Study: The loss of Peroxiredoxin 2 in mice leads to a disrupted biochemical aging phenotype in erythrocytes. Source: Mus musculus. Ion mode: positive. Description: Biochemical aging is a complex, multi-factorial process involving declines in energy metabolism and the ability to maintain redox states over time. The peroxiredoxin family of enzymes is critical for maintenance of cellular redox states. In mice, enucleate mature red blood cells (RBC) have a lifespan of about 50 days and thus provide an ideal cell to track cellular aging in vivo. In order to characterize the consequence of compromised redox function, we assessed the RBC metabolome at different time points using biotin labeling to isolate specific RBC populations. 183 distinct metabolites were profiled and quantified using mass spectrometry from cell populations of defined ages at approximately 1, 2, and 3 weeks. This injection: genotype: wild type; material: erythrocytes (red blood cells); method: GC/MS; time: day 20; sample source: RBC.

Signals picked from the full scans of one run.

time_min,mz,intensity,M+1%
16.48,134.3,8.6e4,-
16.48,414.8,6.8e4,-
16.48,121.1,6.5e4,-
16.48,130.8,6.2e4,-
16.48,251.1,1.0e5,-
16.48,134.0,8.4e4,-
16.48,253.1,7.1e4,-
16.48,222.2,6.0e4,-
16.49,313.2,6.3e4,-
16.50,266.3,8.8e4,-
16.50,430.1,8.2e4,-
16.51,205.1,1.8e5,-
16.51,189.1,6.2e4,-
16.51,59.1,7.8e4,-
16.51,133.3,1.1e5,-
16.51,356.3,7.9e4,-
16.51,222.3,6.5e4,-
16.51,176.4,6.4e4,-
16.51,96.8,5.9e4,-
16.52,146.1,9.1e4,-
16.52,131.9,7.6e4,-
16.52,204.7,6.7e4,-
16.52,267.9,5.9e4,-
16.53,357.2,6.3e4,-
16.53,119.0,1.0e5,-
16.53,178.1,6.9e4,-
16.54,132.6,1.3e5,-
16.54,250.9,7.2e4,-
16.54,429.4,6.2e4,-
16.54,327.6,6.1e4,-
16.54,96.1,2.4e5,-
16.54,220.7,9.8e4,-
16.55,428.7,8.2e4,-
16.56,205.5,1.7e5,-
16.57,295.1,6.8e4,-
16.57,269.1,6.7e4,-
16.57,401.1,8.1e4,-
16.58,340.5,2.1e5,-
16.58,179.0,9.0e4,-
16.58,266.1,7.3e4,-
16.59,148.1,1.5e5,-
16.59,220.6,7.2e4,-
16.59,190.1,6.5e4,-
16.59,249.1,1.1e5,-
16.59,429.9,7.6e4,-
16.59,356.1,7.6e4,-
16.59,145.4,6.7e4,-
16.60,328.1,6.1e4,-
16.60,117.0,6.1e4,-
16.60,146.5,1.0e5,-
16.60,134.3,6.1e4,-
16.61,354.6,8.7e4,-
16.61,251.0,7.1e4,-
16.61,96.7,7.0e4,-
16.61,204.8,1.2e5,-
16.61,431.2,7.8e4,-
16.61,103.1,6.9e4,-
16.62,221.1,2.0e5,-
16.62,251.2,8.2e4,-
16.62,339.6,7.9e4,-
16.62,280.2,1.6e5,-
16.62,219.1,6.1e4,-
16.62,324.1,6.0e4,-
16.63,135.1,1.3e5,-
16.63,71.0,6.1e4,-
16.63,133.3,1.8e5,-
16.63,415.2,1.1e5,-
16.63,252.7,7.3e4,30
16.63,194.1,6.4e4,-
16.64,269.0,5.9e4,-
16.64,428.8,1.3e5,-
16.65,132.2,1.0e5,-
16.65,131.3,6.6e4,-
16.65,177.1,9.3e4,-
16.65,55.2,6.6e4,-
16.66,72.4,2.6e5,-
16.66,325.1,2.2e5,-
16.66,134.6,7.2e4,-
16.66,280.7,2.5e5,-
16.66,249.2,8.3e4,-
16.66,357.1,6.2e4,-
16.68,328.1,6.3e4,-
16.68,266.3,8.3e4,-
16.69,280.6,2.6e5,-
16.69,343.0,1.4e5,-
16.69,163.1,8.0e4,-
16.69,204.2,7.9e4,-
16.69,268.1,7.3e4,-
16.69,145.1,6.2e4,-
16.69,176.7,5.9e4,-
16.69,223.2,6.4e4,-
16.70,205.6,2.0e5,-
16.70,132.6,1.4e5,-
16.70,284.2,8.1e4,-
16.70,76.4,7.9e4,-
16.70,401.1,8.0e4,-
16.70,279.7,7.1e4,-
16.70,117.1,7.6e4,-
16.71,206.0,2.5e5,-
16.71,279.0,7.6e4,-
16.71,178.2,6.6e4,-
16.71,134.8,9.3e4,-
16.71,97.1,7.5e4,-
16.71,149.1,7.5e4,-
16.71,78.1,6.2e4,-
16.72,118.3,8.1e4,-
16.72,428.6,7.7e4,-
16.72,269.2,6.8e4,-
16.73,132.7,1.6e5,-
16.73,265.1,1.4e5,-
16.73,326.2,1.1e5,-
16.73,197.2,6.4e4,-
16.74,204.4,8.3e4,-
16.74,325.8,7.1e4,-
16.74,115.0,6.3e4,-
16.74,131.4,6.8e4,-
16.74,223.1,6.0e4,-
16.75,190.2,8.7e4,-
16.75,176.8,8.0e4,-
16.75,95.2,7.4e4,-
16.75,340.0,7.1e4,-
16.75,195.3,6.3e4,-
16.75,148.2,1.4e5,-
16.75,77.1,9.5e4,-
16.75,340.3,9.0e4,-
16.76,222.1,7.7e4,-
16.76,251.1,9.5e4,-
16.77,205.3,1.7e5,-
16.77,401.1,8.8e4,-
16.77,279.6,6.9e4,-
16.78,219.1,7.7e4,-
16.78,430.1,7.6e4,-
16.78,162.7,6.4e4,-
16.79,203.8,6.2e4,-
16.79,192.3,1.5e5,-
16.79,295.2,7.4e4,-
16.80,163.1,8.0e4,-
16.80,313.1,6.9e4,-
16.80,149.1,9.3e4,-
16.80,223.2,6.9e4,-
16.80,145.1,6.3e4,-
16.81,340.6,1.7e5,-
16.81,177.0,1.5e5,-
16.81,266.3,6.4e4,-
16.81,415.2,9.5e4,-
16.82,58.8,6.5e4,-
16.82,55.1,6.1e4,-
16.82,95.7,2.5e5,-
16.82,204.2,7.4e4,-
16.82,210.1,6.7e4,-
16.82,197.2,6.1e4,-
16.83,190.6,2.0e5,-
16.83,429.7,8.7e4,-
16.83,177.3,9.6e4,-
16.84,133.1,2.5e5,-
16.84,205.8,1.8e5,-
16.84,249.1,9.9e4,-
16.84,149.1,8.2e4,-
16.85,280.2,1.3e5,-
16.85,250.2,6.3e4,-
16.85,80.9,6.1e4,-
16.85,329.1,5.9e4,-
16.86,204.7,8.0e4,-
16.86,189.1,7.0e4,-
16.86,203.1,6.2e4,-
16.87,96.7,9.9e4,-
16.87,134.1,7.8e4,-
16.87,78.1,7.5e4,-
16.87,250.1,5.9e4,-
16.87,252.3,7.0e4,-
16.88,72.2,1.6e5,-
16.88,340.0,7.1e4,-
16.88,431.2,7.0e4,-
16.88,177.0,1.1e5,-
16.88,328.0,7.3e4,-
16.88,263.1,6.4e4,-
16.89,415.2,1.0e5,-
16.89,205.2,1.5e5,-
16.89,132.2,6.8e4,-
16.90,248.8,6.3e4,-
16.90,430.2,6.1e4,-
16.90,356.2,8.8e4,-
16.90,131.1,9.3e4,-
16.90,268.0,7.9e4,-
16.90,71.5,6.4e4,-
16.91,135.1,1.1e5,-
16.91,401.0,8.1e4,-
16.91,194.1,9.4e4,-
16.91,219.2,6.3e4,-
16.92,190.1,7.2e4,-
16.92,264.4,7.2e4,-
16.92,503.1,6.9e4,-
16.93,343.3,9.0e4,-
16.93,401.3,9.1e4,-
16.93,344.0,6.6e4,-
16.94,72.4,2.5e5,-
16.95,145.3,7.0e4,-
16.95,267.1,2.0e5,-
16.95,279.8,1.6e5,-
16.95,415.5,9.3e4,-
